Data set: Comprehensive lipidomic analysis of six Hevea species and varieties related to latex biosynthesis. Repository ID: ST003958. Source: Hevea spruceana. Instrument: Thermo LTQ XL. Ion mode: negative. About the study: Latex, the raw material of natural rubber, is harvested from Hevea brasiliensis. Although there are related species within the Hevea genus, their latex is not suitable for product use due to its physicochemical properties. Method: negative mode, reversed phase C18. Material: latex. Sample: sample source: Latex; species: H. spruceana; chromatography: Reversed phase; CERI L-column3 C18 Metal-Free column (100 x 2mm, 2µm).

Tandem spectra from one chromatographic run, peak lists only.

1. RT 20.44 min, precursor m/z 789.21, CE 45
strong (>30%): 789.21
medium (5-30%): 105.14 112.08 114.57 231.42 232.02 242.19 243.55 256.01 262.33 321.47 372.38 444.94 448.81 564.41 784.42

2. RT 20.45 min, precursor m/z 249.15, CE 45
strong (>30%): 103.31 103.93 109.82 180.82 205.25 228.40

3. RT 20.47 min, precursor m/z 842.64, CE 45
strong (>30%): 103.68 119.10 121.04 140.29 145.22 157.61 207.03 270.93 281.60 343.30 358.99 370.31 474.02 626.32 691.76 695.36 714.75

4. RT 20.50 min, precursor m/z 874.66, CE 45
strong (>30%): 100.25 122.02 157.79 161.03 260.45 389.74 564.63 601.15 617.01 687.57 703.57 728.77

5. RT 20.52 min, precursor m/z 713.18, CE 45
strong (>30%): 294.77 354.12 713.18
medium (5-30%): 111.40 115.20 149.94 151.87 179.60 180.15 189.66 322.95 330.92 335.52 370.77 394.59 539.40 628.62

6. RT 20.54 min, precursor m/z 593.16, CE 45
strong (>30%): 104.38 107.81 155.87 226.59 317.98 330.92 342.40 384.04 407.02 412.94 501.07 511.92 516.18 581.48 593.16
medium (5-30%): 138.20 264.03 292.18

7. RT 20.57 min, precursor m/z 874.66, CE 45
strong (>30%): 131.85 133.47 167.02 192.07 215.56 218.26 221.28 284.20 350.24 375.98 425.86 597.23 636.58 706.63 871.46

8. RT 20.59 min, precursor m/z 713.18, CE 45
strong (>30%): 145.13 171.09 669.20 713.18
medium (5-30%): 105.14 110.23 126.89 196.13 245.26 373.49 427.43 466.95 620.41

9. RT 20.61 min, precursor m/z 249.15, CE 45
strong (>30%): 106.58 122.56 134.93 170.01 202.45

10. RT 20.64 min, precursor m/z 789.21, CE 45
strong (>30%): 789.22
medium (5-30%): 115.44 115.56 127.08 131.40 140.94 153.21 348.64 397.62 478.16 487.43 522.66 683.69 700.20

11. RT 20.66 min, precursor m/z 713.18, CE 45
strong (>30%): 669.19 713.18
medium (5-30%): 103.67 112.39 118.36 133.78 134.21 161.22 172.37 191.79 259.01 278.43 281.64 288.64 289.05 344.78 352.87 355.01 481.87 541.11 562.24 654.43

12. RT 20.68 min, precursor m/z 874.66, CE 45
strong (>30%): 111.96 118.49 119.62 121.97 123.00 131.94 133.65 154.42 156.54 209.27 240.93 252.94 287.71 340.56 388.78 475.84 486.66 538.40 543.61 562.42

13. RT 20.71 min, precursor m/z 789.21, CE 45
strong (>30%): 789.21
medium (5-30%): 109.23 132.25 136.62 152.32 157.71 169.75 171.91 180.50 219.76 229.82 280.20 334.07 348.69 354.25 420.29 450.12 467.04 694.05 765.46

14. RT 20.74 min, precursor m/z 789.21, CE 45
strong (>30%): 789.21
medium (5-30%): 113.75 113.79 160.94 199.43 216.10 262.74 334.79 337.34 378.32 413.46 468.42 546.12 695.89 732.05 786.68

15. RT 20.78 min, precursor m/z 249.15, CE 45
strong (>30%): 124.55 135.92 138.19 154.09 189.28 226.53 249.15
medium (5-30%): 111.30 132.99

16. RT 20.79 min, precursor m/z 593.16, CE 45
strong (>30%): 106.58 114.57 183.94 593.16
medium (5-30%): 129.10 130.80 164.57 220.31 242.85 545.28 586.19

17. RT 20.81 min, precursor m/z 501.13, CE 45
strong (>30%): 501.13
medium (5-30%): 115.51 126.53 140.36 142.16 149.91 226.04 259.02 304.91 359.45 388.44 407.58

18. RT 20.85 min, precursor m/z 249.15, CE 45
strong (>30%): 131.49 138.81 151.72 176.52

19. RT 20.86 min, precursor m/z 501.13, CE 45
strong (>30%): 501.13
medium (5-30%): 109.91 113.45 167.15 178.79 197.47 224.07 301.65 321.74 372.52

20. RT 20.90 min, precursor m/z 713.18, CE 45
strong (>30%): 436.66 713.18
medium (5-30%): 107.69 111.91 120.30 151.94 153.38 169.47 169.53 176.22 178.37 178.85 191.47 209.96 248.35 258.90 275.67 320.59 507.89 555.51 705.20

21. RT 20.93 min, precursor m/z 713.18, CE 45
strong (>30%): 126.96 138.69 213.67 365.52 393.49 419.33 669.19 713.18
medium (5-30%): 132.84 164.49 164.60 165.34 167.99 169.98 169.98 173.68 196.89 238.86 274.13 280.40 414.98 603.05 665.71 693.91

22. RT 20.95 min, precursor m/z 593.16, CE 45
strong (>30%): 171.81 205.96 593.16
medium (5-30%): 100.83 101.75 106.91 109.75 124.88 125.00 125.09 139.66 142.44 162.41 192.99 230.19 237.47 288.49 346.83 461.91 532.66 554.86

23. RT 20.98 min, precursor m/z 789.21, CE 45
strong (>30%): 789.21
medium (5-30%): 102.00 165.74 338.29 361.70

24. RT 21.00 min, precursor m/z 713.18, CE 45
strong (>30%): 669.20 713.18
medium (5-30%): 115.81 134.54 166.77 187.88 188.30 210.07 226.19 256.29 398.77 408.56 427.76 458.72 463.66 603.34

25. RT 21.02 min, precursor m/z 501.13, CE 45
strong (>30%): 210.21 423.60 501.14
medium (5-30%): 122.06 126.65 131.69 133.53 170.73 182.42 237.50 319.84 423.94 494.77

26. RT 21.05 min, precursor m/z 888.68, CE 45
strong (>30%): 142.52 165.03 197.57 236.97 295.77 321.30 373.37 598.23 733.70 750.36 842.67 858.69 873.02

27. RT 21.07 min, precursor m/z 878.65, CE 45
strong (>30%): 842.67 878.65
medium (5-30%): 102.85 133.02 133.30 135.01 153.92 166.12 179.22 180.79 196.56 202.72 215.30 290.26 470.02 622.62 684.86

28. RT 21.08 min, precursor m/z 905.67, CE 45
strong (>30%): 101.60 106.86 136.32 138.62 140.33 144.67 154.86 160.80 169.04 174.74 180.78 295.23 459.03 905.68

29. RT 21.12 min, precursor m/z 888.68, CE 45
strong (>30%): 121.77 122.62 127.28 138.59 177.94 183.22 211.18 225.28 232.42 253.08 278.14 411.42 670.17 797.53 806.36 842.70

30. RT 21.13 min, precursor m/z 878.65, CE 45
strong (>30%): 179.70 842.67 878.65
medium (5-30%): 100.04 109.36 117.66 119.66 142.55 143.31 152.99 153.72 160.83 160.93 167.52 170.11 233.44 246.05 318.40 402.16 615.55

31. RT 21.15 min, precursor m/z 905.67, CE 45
strong (>30%): 103.71 104.83 197.70 198.48 208.32 265.46 368.97 398.07 418.33 466.04 619.02 662.00 803.04 903.88 905.69

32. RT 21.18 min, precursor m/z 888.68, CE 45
strong (>30%): 151.27 172.62 181.93 223.58 239.05 240.65 244.19 258.34 294.75 297.29 302.91 376.23 458.39 458.93 575.68 842.68 885.42

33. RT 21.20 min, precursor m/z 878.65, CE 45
strong (>30%): 134.90 141.50 842.68 878.65
medium (5-30%): 100.29 106.59 112.78 114.15 116.80 118.40 160.13 166.40 208.40 218.62 245.92 328.63 475.83

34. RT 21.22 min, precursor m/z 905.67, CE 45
strong (>30%): 100.43 103.66 110.88 120.51 156.74 179.06 186.70 253.21 270.73 284.55 360.09 461.84 493.32 565.97 728.69 862.94 905.67

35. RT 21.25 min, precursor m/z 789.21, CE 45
strong (>30%): 789.21
medium (5-30%): 132.43 167.95 193.36 210.20 218.65 222.30 228.97 318.51 322.37 339.63 485.76 507.99 676.84 753.04

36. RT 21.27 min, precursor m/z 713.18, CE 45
strong (>30%): 104.03 104.18 110.60 216.09 315.11 393.36 669.18 713.18
medium (5-30%): 121.73 129.34 308.97 370.94 389.29 459.95

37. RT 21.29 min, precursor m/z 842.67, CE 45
strong (>30%): 112.65 117.03 120.98 121.22 127.02 128.35 130.99 133.28 229.34 230.53 231.55 239.53 270.65 354.58 375.17 489.03 653.72 701.16 718.12 738.30 842.68
medium (5-30%): 427.94

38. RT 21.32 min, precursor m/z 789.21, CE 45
strong (>30%): 789.21
medium (5-30%): 100.88 106.36 114.06 127.59 134.63 163.46 166.47 184.69 221.68 222.95 238.31 259.40 324.39 366.27 412.46 458.27 460.91 465.39 515.69 601.53 604.12

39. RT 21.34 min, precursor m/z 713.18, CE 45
strong (>30%): 116.71 713.18
medium (5-30%): 142.87 200.44 244.43 247.53 297.63 312.29 330.09 422.06 441.86 465.31 599.50

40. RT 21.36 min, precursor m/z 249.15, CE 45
strong (>30%): 122.94 131.83 146.47 164.56 165.30 171.74 192.74 209.52 219.62 235.86 249.15

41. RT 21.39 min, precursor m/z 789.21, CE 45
strong (>30%): 789.21
medium (5-30%): 103.07 125.18 129.44 135.24 138.79 149.86 150.80 160.63 175.69 178.38 181.61 215.28 243.14 249.32 258.53 261.57 286.21 286.29 332.64 442.12 442.61 482.59 511.15 534.92 605.54 710.23 744.13

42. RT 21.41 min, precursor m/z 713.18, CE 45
strong (>30%): 281.16 713.17
medium (5-30%): 103.95 108.50 142.68 147.19 170.85 228.06 276.94 323.81 379.10 516.15 664.99 669.20

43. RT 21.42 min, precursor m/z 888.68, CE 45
strong (>30%): 105.63 119.92 143.20 181.04 209.91 225.32 250.07 265.65 318.92 337.01 341.58 342.13 345.60 636.77 825.13 885.34

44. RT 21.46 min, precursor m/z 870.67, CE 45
strong (>30%): 110.33 111.90 113.11 128.68 138.04 149.67 167.47 200.27 295.32 295.97 320.91 403.71 444.77 475.09 502.93 516.16 523.46 623.69 766.11 785.85

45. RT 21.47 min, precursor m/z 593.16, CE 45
strong (>30%): 112.02 154.46 187.02 201.08 203.63 204.82 221.11 254.39 256.45 370.48 593.16
medium (5-30%): 110.49 138.57 336.66

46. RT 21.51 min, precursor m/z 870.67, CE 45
strong (>30%): 101.99 113.92 164.88 166.92 213.03 215.85 248.11 292.17 361.27 450.30 480.94 484.85 578.71 580.00 710.03 824.66

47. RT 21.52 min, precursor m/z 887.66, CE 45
strong (>30%): 102.19 113.29 114.49 120.07 128.07 129.91 135.77 161.79 187.25 193.96 204.14 205.04 267.16 311.75 325.04 353.85 464.42 783.27 790.73 805.30

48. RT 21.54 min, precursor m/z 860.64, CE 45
strong (>30%): 112.34 114.61 138.46 140.76 171.17 238.34 254.21 312.63 428.93 501.62 599.95 668.90 691.08 736.60 740.29 772.43 860.63

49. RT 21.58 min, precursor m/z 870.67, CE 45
strong (>30%): 100.17 124.72 148.73 151.55 151.62 152.54 154.58 193.61 208.78 216.46 250.93 260.53 347.90 352.18 449.24 567.47 637.85 660.41 782.58

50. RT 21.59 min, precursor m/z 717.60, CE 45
strong (>30%): 100.32 105.21 123.97 124.39 129.94 196.10 212.11 214.63 303.88 319.36 378.60 440.64 490.75 498.36

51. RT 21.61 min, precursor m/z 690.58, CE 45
strong (>30%): 101.68 109.72 152.66 188.92 190.17 193.18 196.50 226.33 230.07 245.77 367.24 423.97 472.35 493.09 570.83 639.23 690.58
